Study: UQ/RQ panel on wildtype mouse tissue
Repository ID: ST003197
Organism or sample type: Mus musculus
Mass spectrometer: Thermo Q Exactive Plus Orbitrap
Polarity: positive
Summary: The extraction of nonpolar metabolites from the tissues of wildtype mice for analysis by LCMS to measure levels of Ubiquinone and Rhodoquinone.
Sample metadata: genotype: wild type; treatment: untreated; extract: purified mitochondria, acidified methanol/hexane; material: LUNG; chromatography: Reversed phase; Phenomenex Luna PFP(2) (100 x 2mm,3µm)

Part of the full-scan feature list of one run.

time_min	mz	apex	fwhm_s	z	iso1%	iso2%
10.45	813.541	1.8e4	4	-	-	-
10.46	835.603	1.5e4	9	-	-	-
10.47	844.694	2.6e4	10	-	-	-
10.48	906.607	1.7e4	13	-	-	-
10.51	785.589	1.4e4	26	-	-	-
10.52	797.589	1.4e4	4	-	-	-
10.52	813.539	1.6e4	1	-	-	-
10.54	888.567	1.7e4	2	-	-	-
10.55	813.559	1.7e4	2	-	-	-
10.55	845.694	1.6e4	8	-	-	-
10.56	846.614	2.1e4	67	-	-	-
10.57	681.485	1.6e4	32	-	-	-
10.57	757.568	1.4e4	2	-	-	-
10.58	888.571	1.8e4	7	-	-	-
10.58	813.543	1.5e4	2	-	-	-
10.59	709.512	1.7e4	23	-	-	-
10.59	902.750	1.6e4	22	-	-	-
10.59	752.536	1.6e4	14	-	-	-
10.59	774.541	1.5e4	3	-	-	-
10.60	781.570	1.5e4	9	-	-	-
10.61	844.670	1.9e4	1	-	-	-
10.61	731.577	1.4e4	3	-	-	-
10.62	797.588	1.8e4	13	1	27	-
10.63	906.613	1.4e4	2	-	-	-
10.63	844.696	2.6e4	2	-	-	-
10.64	690.508	2.0e4	39	-	-	-
10.64	819.597	1.9e4	48	-	-	-
10.65	845.673	1.4e4	3	-	-	-
10.65	752.544	1.4e4	2	-	-	-
10.65	770.553	1.4e4	2	-	-	-
10.66	813.544	1.8e4	2	-	-	-
10.66	785.583	1.6e4	2	-	-	-
10.68	844.694	2.5e4	3	1	60	-
10.68	769.560	1.7e4	7	-	-	-
10.69	781.568	1.4e4	4	-	-	-
10.70	811.594	1.4e4	5	-	-	-
10.71	888.572	1.6e4	15	-	-	-
10.73	752.536	1.7e4	5	-	-	-
10.75	813.542	1.8e4	5	-	-	-
10.76	770.522	1.8e4	1	-	-	-
10.79	781.567	1.4e4	12	-	-	-
10.80	811.588	1.6e4	2	-	-	-
10.81	770.502	2.0e4	7	-	-	-
10.81	835.607	1.5e4	10	-	-	-
10.82	816.713	1.7e4	1	-	-	-
10.82	752.533	1.4e4	2	-	-	-
10.86	888.581	1.5e4	2	-	-	-
10.86	811.590	1.5e4	3	-	-	-
10.88	813.544	1.7e4	13	-	-	-
10.88	770.520	1.7e4	4	-	-	-
10.89	797.584	1.5e4	1	-	-	-
10.90	707.543	1.8e4	30	-	-	-
10.92	752.536	1.4e4	6	-	-	-
10.93	744.559	1.5e4	1	-	-	-
10.94	811.598	1.4e4	7	-	-	-
10.95	811.586	1.4e4	2	-	-	-
10.95	870.704	1.7e4	15	-	-	-
10.96	816.711	1.7e4	8	-	-	-
10.96	780.567	2.4e4	33	-	-	-
10.99	797.586	1.4e4	5	-	-	-
11.00	846.630	1.7e4	1	-	-	-
11.02	770.505	1.6e4	4	-	-	-
11.02	811.591	1.5e4	2	-	-	-
11.04	744.560	1.4e4	8	-	-	-
11.08	787.596	1.9e4	13	-	-	-
11.08	634.454	1.9e4	65	-	-	-
11.09	811.598	1.5e4	4	-	-	-
11.09	781.570	1.4e4	9	-	-	-
11.09	845.693	1.4e4	3	-	-	-
11.12	926.759	1.5e4	16	-	-	-
11.12	797.580	1.4e4	3	-	-	-
11.16	752.536	1.5e4	11	-	-	-
11.17	816.711	2.1e4	16	-	-	-
11.17	811.589	1.5e4	6	-	-	-
11.18	770.503	1.8e4	10	-	-	-
11.18	744.559	1.8e4	7	-	-	-
11.18	838.551	2.0e4	24	-	-	-
11.19	813.543	1.7e4	11	-	-	-
11.19	845.697	1.4e4	4	-	-	-
11.23	813.542	1.9e4	5	-	-	-
11.23	819.591	1.4e4	1	-	-	-
11.24	888.572	1.6e4	14	-	-	-
11.28	793.570	1.4e4	32	-	-	-
11.29	770.503	1.5e4	5	-	-	-
11.29	811.599	1.4e4	4	-	-	-
11.31	813.556	1.6e4	1	-	-	-
11.31	929.783	1.4e4	1	-	-	-
11.31	752.547	1.5e4	2	1	32	-
11.33	752.537	1.7e4	2	-	-	-
11.33	811.587	1.6e4	2	-	-	-
11.35	811.601	1.5e4	1	-	-	-
11.35	811.590	1.4e4	1	-	-	-
11.38	752.542	1.9e4	8	-	-	-
11.40	793.568	1.4e4	9	-	-	-
11.47	811.604	1.4e4	2	-	-	-
